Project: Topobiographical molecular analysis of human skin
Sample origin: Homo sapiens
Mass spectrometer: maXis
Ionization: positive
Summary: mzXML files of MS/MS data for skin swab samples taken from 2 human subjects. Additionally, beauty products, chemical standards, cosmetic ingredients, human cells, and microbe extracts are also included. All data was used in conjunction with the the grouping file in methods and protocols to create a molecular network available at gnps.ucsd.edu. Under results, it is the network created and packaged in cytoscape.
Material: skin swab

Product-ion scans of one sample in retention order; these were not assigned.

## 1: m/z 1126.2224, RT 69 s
132.0792(6) 146.0602(17) 170.0558(4) 188.0703(98) 189.0728(10) 205.0970(100) 206.1001(21) 790.0043(6) 922.0112(59) 923.0170(11)

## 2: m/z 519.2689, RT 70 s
118.0647(12) 132.0807(6) 144.0813(17) 146.0600(47) 147.0628(4) 159.0917(9) 188.0699(57) 189.0717(8) 205.0966(100) 206.0971(11)

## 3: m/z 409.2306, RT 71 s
118.0644(28) 132.0810(13) 144.0800(11) 146.0593(35) 159.0905(11) 170.0600(11) 188.0691(70) 189.0741(13) 205.0957(100) 206.0995(19)

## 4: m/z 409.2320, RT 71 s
93.0713(5) 118.0654(15) 118.0869(5) 145.0450(5) 146.0604(59) 159.0926(9) 188.0699(92) 205.0972(100) 206.1000(8) 258.1109(9)

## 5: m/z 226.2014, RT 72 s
123.0778(21) 125.1059(22) 149.0603(45) 159.9672(27) 163.9315(20) 181.9470(25) 184.1549(58) 192.1297(21) 209.1490(100) 210.1471(49)

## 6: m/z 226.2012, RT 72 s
105.0364(25) 115.0835(38) 116.0715(44) 125.1053(29) 149.0600(59) 151.1105(37) 167.0681(32) 167.1293(28) 184.1537(70) 209.1512(100)

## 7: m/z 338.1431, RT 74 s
102.0599(17) 118.0646(32) 146.0627(38) 157.0862(16) 188.0692(100) 189.0716(25) 205.0971(34) 206.0947(21) 233.0516(17) 251.8941(16)

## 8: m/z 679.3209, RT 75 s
150.9809(6) 160.9923(6) 192.8662(6) 247.0452(8) 333.1131(6) 337.1035(89) 338.1041(21) 365.1328(100) 366.1393(19) 433.1079(7)

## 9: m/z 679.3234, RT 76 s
106.0349(7) 213.0653(7) 334.2041(7) 337.1049(82) 338.1015(16) 365.1353(100) 366.1390(16) 369.1238(10) 441.0056(7) 497.0061(7)

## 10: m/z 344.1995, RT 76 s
91.0566(9) 105.0331(43) 106.0346(4) 157.0802(5) 163.0763(100) 164.0806(18) 211.0906(5) 244.0883(5) 282.0801(5) 289.1432(5)

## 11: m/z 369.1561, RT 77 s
118.0652(27) 132.0844(25) 185.1173(27) 212.1376(25) 229.0320(25) 233.0827(38) 260.0150(26) 301.1012(25) 366.1353(46) 367.1410(100)

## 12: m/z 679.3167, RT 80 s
269.0141(5) 337.1045(93) 338.1042(18) 339.1265(5) 365.1346(100) 366.1394(31) 367.1359(11) 416.1379(4) 427.2929(4) 628.5308(4)

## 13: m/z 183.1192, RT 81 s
95.0577(19) 97.9691(100) 123.0424(27) 123.0821(19) 135.1226(23) 137.0941(20) 141.9557(48) 159.9687(27) 165.0906(48) 181.0825(27)

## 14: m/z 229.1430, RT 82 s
105.0306(10) 118.0854(43) 138.0916(8) 149.0615(9) 155.1224(7) 163.9406(6) 183.0844(6) 183.1128(100) 184.1144(13) 186.9533(6)

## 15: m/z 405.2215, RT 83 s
120.0721(11) 181.0533(13) 217.0731(14) 242.0424(10) 245.0692(100) 246.0708(15) 263.0778(22) 294.1494(12) 341.1699(11) 359.1718(21)

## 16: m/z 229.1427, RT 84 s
105.0329(4) 118.0852(26) 119.0890(6) 138.0890(4) 149.0585(16) 183.1130(100) 184.1133(17) 206.0968(4) 211.1042(10) 221.2249(4)

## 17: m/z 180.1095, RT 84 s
97.0196(7) 107.0867(10) 123.0104(8) 141.9582(10) 143.1059(48) 144.1090(11) 159.9687(7) 170.0651(8) 171.0831(100) 175.0590(7)

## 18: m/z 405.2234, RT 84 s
141.0256(10) 155.0380(10) 181.0565(26) 191.0618(11) 217.0732(27) 245.0681(100) 246.0787(10) 263.0791(19) 264.0774(11) 359.1721(32)

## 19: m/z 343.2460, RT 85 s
105.0328(16) 163.0753(31) 181.0861(2) 183.0988(100) 184.1013(13)

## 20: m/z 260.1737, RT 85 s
143.1058(18) 171.0846(22) 180.0901(100) 181.0543(21) 181.0909(11) 199.0631(6) 217.0765(6) 243.0282(6) 245.0678(12) 258.1663(12)

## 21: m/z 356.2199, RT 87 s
105.0393(44) 106.0369(39) 127.0042(39) 171.0935(52) 183.0987(100) 245.0679(66) 303.0882(60) 310.1809(61) 321.1989(50) 339.1223(50)

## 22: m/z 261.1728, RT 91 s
130.0493(25) 132.1011(100) 133.1029(13) 198.1116(40) 199.0617(14) 243.0301(16) 243.1355(18) 244.1175(30) 245.0906(32) 245.1205(11)

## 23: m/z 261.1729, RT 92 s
130.0495(15) 132.1014(100) 134.1007(9) 142.0471(10) 181.0951(8) 198.1132(35) 199.0610(13) 199.1143(18) 244.1196(38) 245.1183(10)

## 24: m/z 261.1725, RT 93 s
125.0924(14) 126.0983(12) 130.0476(38) 132.1015(100) 133.1056(27) 144.9588(14) 198.1104(65) 223.0903(14) 225.1477(12) 244.1228(77)

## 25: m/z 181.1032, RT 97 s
95.9746(48) 97.9678(100) 113.9610(77) 123.0203(43) 137.0896(52) 141.9590(58) 148.0827(45) 148.9768(43) 165.0894(70) 166.0261(45)

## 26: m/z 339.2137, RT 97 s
106.0451(6) 141.0947(5) 181.0819(59) 182.0856(11) 183.1000(8) 187.0837(4) 319.0996(5) 321.1065(5) 322.1088(7) 337.1052(100)

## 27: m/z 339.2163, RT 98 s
139.0521(5) 181.0828(22) 183.0984(7) 235.0042(6) 242.0948(5) 243.2129(5) 249.0461(5) 305.6968(5) 321.1093(13) 337.1035(100)

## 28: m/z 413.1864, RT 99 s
145.0473(68) 149.0618(100) 183.0938(55) 211.1049(68) 229.1047(53) 239.0848(55) 251.0871(51) 279.0792(60) 283.0191(57) 401.9472(64)

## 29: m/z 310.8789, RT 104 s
97.0627(44) 130.0851(40) 151.0738(56) 151.0934(40) 158.0642(43) 237.1552(40) 238.1606(44) 243.1338(78) 286.0040(40) 293.1088(100)

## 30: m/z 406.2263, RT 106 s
110.0711(48) 147.0762(70) 183.1127(100) 211.1070(49) 243.0862(41) 301.1308(80) 388.1737(50) 388.6691(70) 397.1749(66) 397.6830(55)

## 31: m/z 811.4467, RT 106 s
110.0702(100) 111.0706(19) 153.0573(16) 171.0727(17) 211.1117(36) 239.1191(30) 267.1140(28) 303.0779(18) 559.6924(18) 590.1927(18)

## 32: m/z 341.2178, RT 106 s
105.0336(26) 110.0692(19) 156.0762(24) 156.1078(6) 157.0907(5) 163.0739(100) 164.0770(11) 244.0666(6) 293.9948(6) 339.1046(6)

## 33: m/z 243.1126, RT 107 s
105.0299(15) 140.0457(46) 155.0687(100) 165.0562(22) 180.0409(15) 181.0493(40) 193.0488(33) 197.0804(24) 207.0640(29) 225.0745(46)

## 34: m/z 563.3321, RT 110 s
147.0634(4) 227.1851(3) 249.1565(100) 250.1614(13) 260.0694(3) 273.0469(3) 337.1040(12) 365.1342(4) 494.1555(3) 516.2673(3)

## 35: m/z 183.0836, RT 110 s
94.0393(12) 97.9677(13) 99.0314(13) 106.0380(17) 122.0367(19) 125.0600(36) 133.0290(100) 137.0590(33) 150.0515(11) 165.0536(57)

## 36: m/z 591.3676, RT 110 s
110.0683(6) 249.1560(100) 250.1606(25) 251.1645(7) 365.1373(16) 366.1387(5) 502.6737(5) 588.7669(5) 589.0098(5) 589.2895(5)

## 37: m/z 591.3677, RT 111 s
110.0725(5) 137.0710(4) 249.1574(100) 250.1606(17) 365.1341(13) 366.1393(7) 366.6502(5) 457.5594(5) 480.2479(5) 544.2260(4)

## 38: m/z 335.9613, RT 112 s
110.0700(73) 127.0377(36) 129.1016(80) 171.0773(50) 252.1341(41) 253.0937(59) 280.1282(39) 331.6728(100) 331.9256(42) 332.1791(45)

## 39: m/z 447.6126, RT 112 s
110.0708(44) 129.1009(45) 159.1147(44) 181.0603(37) 186.1193(31) 249.1572(100) 334.1425(34) 352.1576(71) 413.2462(33) 441.8933(39)

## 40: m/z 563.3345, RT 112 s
249.1560(100) 250.1599(15) 251.1538(7) 335.1874(7) 337.1033(19) 365.1366(16) 447.9093(9) 546.2458(7) 560.9916(7) 561.6558(8)

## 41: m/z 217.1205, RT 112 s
105.0349(7) 115.0536(7) 129.0499(5) 143.0722(9) 144.0804(100) 145.0828(16) 146.0837(4) 160.9948(5) 171.0945(5) 181.0857(3)

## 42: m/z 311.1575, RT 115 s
111.0789(7) 209.1537(8) 237.1060(7) 257.0258(7) 257.1278(7) 289.1432(7) 292.0445(7) 293.1132(100) 294.1186(26) 295.1190(12)

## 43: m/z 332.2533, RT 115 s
105.0334(29) 106.0389(7) 149.0594(100) 150.0627(8) 177.0587(7) 177.0851(7) 199.1799(11) 219.1346(14) 227.1741(16) 316.1280(7)

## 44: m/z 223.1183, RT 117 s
107.0804(100) 117.8989(65) 137.0641(65) 141.9842(62) 144.9947(68) 166.0833(72) 200.1320(65) 205.0830(95) 207.0967(70) 207.1350(95)

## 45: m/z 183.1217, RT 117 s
93.0690(19) 99.0446(13) 123.0799(52) 125.0594(100) 137.0957(58) 141.9563(12) 147.0764(23) 155.1061(24) 165.0907(74) 181.0901(14)

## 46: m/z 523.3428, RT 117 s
129.1019(100) 226.1575(54) 285.0500(40) 347.1532(40) 365.1316(60) 378.6910(46) 515.4863(43) 515.5815(44) 516.5773(43) 520.7770(41)

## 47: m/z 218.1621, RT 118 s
99.0428(10) 123.0792(15) 125.0607(7) 147.0851(7) 155.1057(27) 165.0915(16) 175.0879(7) 183.1011(100) 184.1057(14) 186.0464(8)

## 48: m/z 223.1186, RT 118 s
99.0434(55) 110.9554(57) 147.1141(83) 182.9998(83) 198.1736(60) 205.0862(92) 207.0915(57) 207.1366(100) 207.9966(60) 221.0778(89)

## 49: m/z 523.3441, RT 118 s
111.0895(15) 129.1021(57) 191.0371(15) 197.0878(18) 226.1547(100) 244.1661(15) 337.1036(15) 345.1853(23) 365.1323(24) 516.2407(23)

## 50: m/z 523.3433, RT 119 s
129.1023(100) 151.0347(52) 162.0536(36) 181.0656(33) 303.0849(87) 310.1859(34) 337.1008(67) 341.2115(41) 408.2098(34) 498.4968(32)

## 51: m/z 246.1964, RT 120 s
132.0984(29) 155.0725(38) 169.0709(22) 183.0338(32) 187.0967(100) 187.1382(23) 188.0993(49) 199.1842(39) 201.0472(23) 214.1260(23)

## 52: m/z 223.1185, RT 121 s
111.0454(81) 112.0450(93) 123.0430(93) 132.9932(85) 133.0987(85) 151.0762(81) 177.0941(78) 193.0540(85) 205.0780(78) 206.0854(100)

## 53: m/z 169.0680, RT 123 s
95.0477(8) 109.0279(32) 111.0085(15) 125.0580(22) 126.0307(18) 140.9932(9) 141.0547(100) 142.0606(10) 149.0739(8) 153.0425(8)

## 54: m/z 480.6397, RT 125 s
111.0727(39) 129.1005(100) 151.0360(42) 159.1117(36) 262.1449(39) 280.1299(35) 298.1486(41) 337.0936(58) 352.1583(39) 474.9224(45)

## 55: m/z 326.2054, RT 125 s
110.0712(19) 126.0870(17) 144.0815(22) 171.0995(61) 221.0504(17) 257.1214(18) 280.1681(100) 281.1673(23) 282.1835(32) 319.2099(21)

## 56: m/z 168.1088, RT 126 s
117.0899(12) 121.0510(7) 131.1052(16) 132.1112(6) 139.0758(5) 141.0543(10) 148.0730(7) 149.1176(100) 150.1218(9) 151.0775(8)

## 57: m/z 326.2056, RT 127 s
109.0659(24) 110.0712(50) 112.0850(26) 168.0907(100) 192.1296(25) 203.0652(22) 251.0861(41) 265.2500(22) 280.1644(94) 281.1608(41)

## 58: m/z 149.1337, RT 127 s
105.0321(100) 115.0557(21) 117.0896(21) 126.0447(19) 128.9543(19) 130.0086(21) 131.0490(19) 131.1049(37) 139.0546(21) 147.1189(22)

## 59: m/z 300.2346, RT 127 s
94.0391(8) 122.0369(14) 133.0851(24) 137.0597(100) 177.1116(11) 181.0662(7) 239.1487(8) 273.1097(10) 283.1738(52) 284.1765(12)

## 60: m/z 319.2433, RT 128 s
120.0787(2) 159.1190(2) 171.0992(100) 172.1021(13) 173.1053(2)

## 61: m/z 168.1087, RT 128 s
97.0275(8) 100.9861(7) 103.0223(9) 105.9776(8) 110.0712(7) 123.1219(9) 131.1070(17) 149.1165(100) 150.1236(9) 166.1031(7)

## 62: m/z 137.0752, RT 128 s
92.0497(30) 94.0405(49) 96.0292(31) 103.0401(61) 112.0458(54) 115.0045(51) 121.0482(35) 122.0363(100) 122.0915(31) 135.0818(48)

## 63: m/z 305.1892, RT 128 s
94.0390(5) 122.0357(24) 129.0988(6) 137.0587(100) 138.0634(16) 152.0659(9) 179.0612(7) 181.0683(6) 241.0863(8) 273.1145(7)

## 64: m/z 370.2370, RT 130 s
95.0226(60) 119.0829(60) 150.9907(100) 151.0762(64) 171.0978(79) 206.1597(62) 219.0272(62) 272.1180(69) 295.0903(64) 325.1772(60)

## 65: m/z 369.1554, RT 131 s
109.0327(40) 171.0959(71) 185.0787(100) 186.0870(67) 211.0501(48) 222.0893(41) 223.0948(92) 295.0868(43) 299.0896(40) 367.1455(83)

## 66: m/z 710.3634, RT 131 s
153.0545(25) 154.0627(24) 170.0557(9) 185.0801(100) 186.0840(20) 347.1317(39) 348.1328(17) 365.1331(56) 366.1386(32) 369.1149(28)

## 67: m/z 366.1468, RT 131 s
153.0548(49) 154.0596(41) 163.0803(30) 165.0515(36) 185.0814(100) 185.1304(33) 333.8356(30) 347.1677(60) 364.1195(51) 364.2190(46)

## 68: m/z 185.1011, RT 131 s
110.0371(5) 111.0449(7) 125.0591(30) 139.0375(5) 141.0914(6) 153.0544(100) 154.0617(49) 155.0670(10) 170.0561(12) 183.1335(5)

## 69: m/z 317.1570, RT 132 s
105.0335(51) 107.0486(17) 119.0502(17) 149.0591(100) 150.0625(19) 170.0594(16) 171.0984(40) 198.0827(14) 259.1118(14) 263.0915(15)

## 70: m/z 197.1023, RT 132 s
108.0195(24) 110.0351(12) 123.0425(13) 125.0597(41) 137.0629(7) 149.0593(8) 151.0388(100) 151.0762(10) 179.0696(73) 180.0717(23)

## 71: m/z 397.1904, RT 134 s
160.0903(4) 167.0733(22) 209.0778(100) 210.0838(19) 228.1120(4) 243.0518(4) 301.1114(4) 331.1055(4) 345.1341(6) 346.1371(8)

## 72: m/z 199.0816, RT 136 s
95.0487(13) 97.0278(10) 123.0436(16) 125.0246(10) 140.0461(100) 141.0484(15) 155.0699(38) 163.0768(10) 181.0505(19) 181.0857(14)

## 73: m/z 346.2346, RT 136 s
125.0592(16) 133.0846(29) 163.0735(26) 164.0797(18) 185.0804(100) 187.1053(97) 211.0763(34) 215.1010(56) 229.1192(17) 311.1278(28)

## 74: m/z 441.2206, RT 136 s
109.1054(64) 123.0799(67) 129.0988(100) 221.0859(82) 233.0746(97) 245.1829(67) 265.0680(74) 274.0762(97) 341.0784(67) 433.6873(67)

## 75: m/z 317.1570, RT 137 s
105.0334(35) 133.0526(12) 149.0596(100) 150.0652(12) 195.0601(14) 197.0807(14) 205.1211(11) 209.0804(28) 223.0897(10) 263.0837(18)

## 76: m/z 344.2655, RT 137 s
105.0335(15) 133.0863(48) 134.0873(6) 163.0760(23) 177.1114(32) 187.1078(6) 239.1506(9) 283.1749(15) 327.2017(100) 328.2054(11)

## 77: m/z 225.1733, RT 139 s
121.0999(23) 123.0787(18) 123.1161(100) 124.1185(16) 125.0630(22) 149.0949(30) 151.0799(15) 189.1279(15) 207.1373(82) 223.0963(27)

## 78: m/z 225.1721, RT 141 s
101.0953(17) 123.1196(17) 125.1065(14) 140.0471(30) 149.0958(15) 153.0596(15) 155.0686(100) 181.0477(97) 209.0799(33) 214.1578(18)

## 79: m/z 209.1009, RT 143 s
95.0857(78) 121.0640(55) 147.0803(71) 149.0610(71) 149.0973(71) 153.0513(73) 153.0854(71) 167.1065(75) 207.1019(78) 207.1395(100)

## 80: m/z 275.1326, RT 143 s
116.0469(20) 128.0610(19) 129.0695(32) 156.0802(24) 159.0908(53) 184.0719(18) 202.0875(100) 203.0891(24) 240.0660(26) 258.0776(25)

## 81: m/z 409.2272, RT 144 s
109.0278(33) 124.0411(56) 127.0390(33) 129.1078(34) 147.0746(35) 250.0727(100) 251.1044(38) 268.0826(55) 344.2031(51) 400.2469(34)

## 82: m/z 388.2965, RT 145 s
133.0863(44) 177.1120(23) 207.1379(8) 221.1378(6) 265.1649(5) 283.1750(5) 327.2021(4) 371.2277(100) 372.2306(22) 373.2319(4)

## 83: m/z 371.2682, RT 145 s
105.0686(14) 133.0861(79) 177.1111(100) 178.1106(14) 221.1380(20) 239.1518(13) 241.0782(14) 283.1732(29) 326.1618(12) 327.1990(24)

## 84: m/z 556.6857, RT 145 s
110.0734(47) 175.0773(51) 186.1221(49) 189.0843(48) 253.0899(84) 283.1479(84) 303.1298(51) 325.1556(48) 347.1474(100) 348.1582(63)

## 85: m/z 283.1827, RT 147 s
99.0453(32) 123.0072(25) 147.0659(25) 169.0941(27) 179.0379(26) 193.0871(25) 195.1454(27) 247.1371(35) 265.1430(100) 281.1337(74)

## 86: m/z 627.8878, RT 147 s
110.0714(38) 253.0905(72) 254.0934(34) 283.1500(100) 352.1539(37) 365.1372(61) 411.7115(35) 480.2201(59) 579.2825(35) 595.2852(38)

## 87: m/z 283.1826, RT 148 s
115.0556(31) 133.0986(28) 191.1111(31) 227.0715(30) 242.0753(28) 247.1330(39) 251.0864(79) 265.1374(55) 281.0890(25) 281.1364(100)

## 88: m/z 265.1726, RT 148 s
111.0417(44) 119.0837(65) 159.0797(59) 187.1132(66) 189.0923(67) 193.0844(100) 201.1299(52) 229.1253(61) 230.1225(39) 247.1318(42)

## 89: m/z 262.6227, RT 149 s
107.0877(14) 121.0654(17) 145.1024(16) 199.1184(14) 217.1241(21) 227.1259(17) 238.9926(14) 251.0850(68) 260.1976(27) 261.1095(100)

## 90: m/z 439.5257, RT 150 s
106.0496(51) 110.0691(43) 129.1013(34) 186.1233(28) 221.0760(37) 430.4717(60) 430.7218(76) 430.9720(36) 434.9757(61) 435.2267(100)

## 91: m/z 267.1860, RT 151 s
99.0394(18) 141.0919(20) 163.0746(24) 193.0582(31) 209.1150(46) 229.0693(17) 249.1090(22) 249.1445(20) 265.1043(78) 265.1401(100)

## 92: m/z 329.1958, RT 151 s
105.0349(33) 107.0483(100) 108.0505(20) 149.0589(48) 149.0950(26) 173.0595(27) 215.1047(31) 233.0772(34) 239.1033(17) 257.1134(17)

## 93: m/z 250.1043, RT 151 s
107.0481(76) 128.9836(37) 133.0504(33) 193.0615(100) 201.0090(36) 203.0344(41) 206.0768(35) 207.1457(35) 215.1298(34) 219.0133(57)

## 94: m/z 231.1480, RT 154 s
111.0795(13) 121.0633(15) 139.0738(20) 157.0857(100) 158.0895(20) 168.1079(18) 175.0960(18) 176.0996(17) 206.0739(13) 213.1115(60)

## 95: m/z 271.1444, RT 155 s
123.0005(37) 142.0810(37) 146.1028(37) 181.0628(37) 181.0842(41) 183.0899(38) 211.0697(100) 229.0135(62) 247.0228(100) 269.1363(51)

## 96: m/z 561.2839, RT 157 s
195.0310(23) 213.0431(15) 231.0520(20) 245.0769(13) 249.0654(20) 301.1054(14) 337.1022(21) 385.1486(12) 387.1328(100) 388.1320(13)

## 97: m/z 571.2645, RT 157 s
140.0494(11) 153.0556(11) 167.0690(9) 181.0476(100) 205.0902(10) 241.1089(10) 319.1171(16) 337.1021(11) 343.1021(26) 569.1956(10)

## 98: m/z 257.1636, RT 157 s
105.0339(53) 111.0795(55) 120.0785(77) 121.0982(77) 181.0853(60) 181.1195(70) 221.1507(72) 237.1119(79) 251.1322(55) 255.1185(100)

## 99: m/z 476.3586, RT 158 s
133.0863(18) 175.0983(5) 177.1113(19) 178.1144(4) 221.1388(18) 265.1658(5) 309.1902(6) 441.2706(5) 459.2797(100) 460.2831(26)

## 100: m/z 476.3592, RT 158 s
133.0864(23) 177.1117(22) 221.1377(11) 265.1632(8) 309.1908(6) 371.2247(7) 415.2515(4) 459.2790(100) 460.2837(21) 461.2854(4)

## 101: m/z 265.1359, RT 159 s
115.0523(18) 116.0636(12) 133.0989(9) 145.0607(12) 173.0600(23) 203.0706(11) 205.0834(13) 207.0993(29) 249.1110(100) 250.1186(13)

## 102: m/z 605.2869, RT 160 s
250.1152(51) 265.1422(61) 267.1535(39) 337.1015(53) 361.2107(52) 365.1375(100) 366.1277(47) 602.2207(48) 602.7174(65) 603.2115(83)

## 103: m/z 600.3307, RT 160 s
187.0736(13) 189.0867(12) 219.0970(7) 231.0973(11) 249.1117(100) 250.1151(20) 251.1262(8) 267.1222(75) 268.1228(11) 600.3392(7)

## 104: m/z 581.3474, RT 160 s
187.0717(44) 204.1343(38) 249.1090(100) 267.1251(51) 267.1557(97) 286.1389(35) 337.1048(96) 358.1609(34) 387.1385(38) 417.1537(88)

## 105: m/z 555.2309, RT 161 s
129.1022(69) 171.1142(22) 181.0487(100) 199.0659(21) 247.1265(22) 337.1066(33) 343.0994(29) 513.9509(21) 552.3176(31) 553.3179(22)

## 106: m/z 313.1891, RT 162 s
97.0646(6) 103.0534(7) 105.0335(54) 120.0816(31) 142.0836(6) 149.0598(100) 151.0394(21) 152.0650(6) 166.0850(6) 227.0801(6)

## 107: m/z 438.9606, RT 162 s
129.1020(52) 132.1016(68) 247.1273(49) 281.2001(49) 283.1453(52) 299.2081(49) 321.1879(46) 377.1755(54) 432.9100(100) 437.1859(52)

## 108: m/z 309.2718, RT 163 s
125.1082(29) 142.1322(41) 184.1536(59) 205.1677(39) 209.1508(69) 226.1768(28) 251.1734(53) 300.7237(100) 301.2245(59) 307.1496(34)

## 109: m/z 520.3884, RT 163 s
133.0849(17) 177.1124(14) 219.1041(6) 221.1365(11) 265.1625(9) 353.2123(6) 459.2786(6) 503.3054(100) 504.3073(22) 505.3080(12)

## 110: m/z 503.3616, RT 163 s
133.0856(100) 177.1123(71) 178.1186(16) 221.1380(20) 223.1461(13) 265.1672(43) 309.1883(15) 327.2019(26) 353.2164(18) 459.2747(13)

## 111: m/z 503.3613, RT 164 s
110.0711(17) 133.0858(100) 175.0934(17) 177.1124(71) 261.1114(26) 265.1627(21) 283.1726(24) 309.1824(25) 353.2172(18) 459.2733(21)

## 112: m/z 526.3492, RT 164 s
267.1569(27) 268.0876(29) 269.1331(31) 273.0862(31) 273.1256(36) 281.1349(100) 327.0908(29) 337.0935(56) 477.2675(27) 523.2780(38)

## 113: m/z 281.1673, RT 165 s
132.0820(39) 139.0368(49) 165.0488(39) 201.0930(41) 223.1007(33) 225.1218(33) 261.1349(33) 265.1508(52) 279.1249(100) 279.1563(68)

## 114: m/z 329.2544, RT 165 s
149.0600(100) 155.1060(43) 158.0911(22) 175.1189(23) 176.1246(23) 241.0829(23) 267.2191(25) 293.1170(23) 312.1873(21) 327.2100(20)

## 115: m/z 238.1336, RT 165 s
91.0520(2) 103.0545(11) 120.0811(100) 121.0838(10) 163.0766(3) 166.0866(17) 167.0890(3) 192.1012(67) 193.1060(9) 219.0994(4)

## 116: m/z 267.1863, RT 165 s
110.0357(18) 117.0748(17) 119.0849(21) 123.0812(21) 129.0530(27) 137.0966(17) 249.1084(47) 251.1171(21) 265.1026(61) 265.1405(100)

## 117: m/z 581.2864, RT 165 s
141.0690(18) 201.0929(18) 233.1177(75) 267.1552(45) 337.1072(78) 401.1587(100) 402.1620(31) 403.1726(90) 404.1760(19) 419.1705(34)

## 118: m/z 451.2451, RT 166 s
136.0787(12) 169.0759(13) 175.0743(15) 181.0879(15) 272.1013(14) 329.1400(23) 347.1478(100) 348.1510(41) 421.1806(49) 422.1945(14)
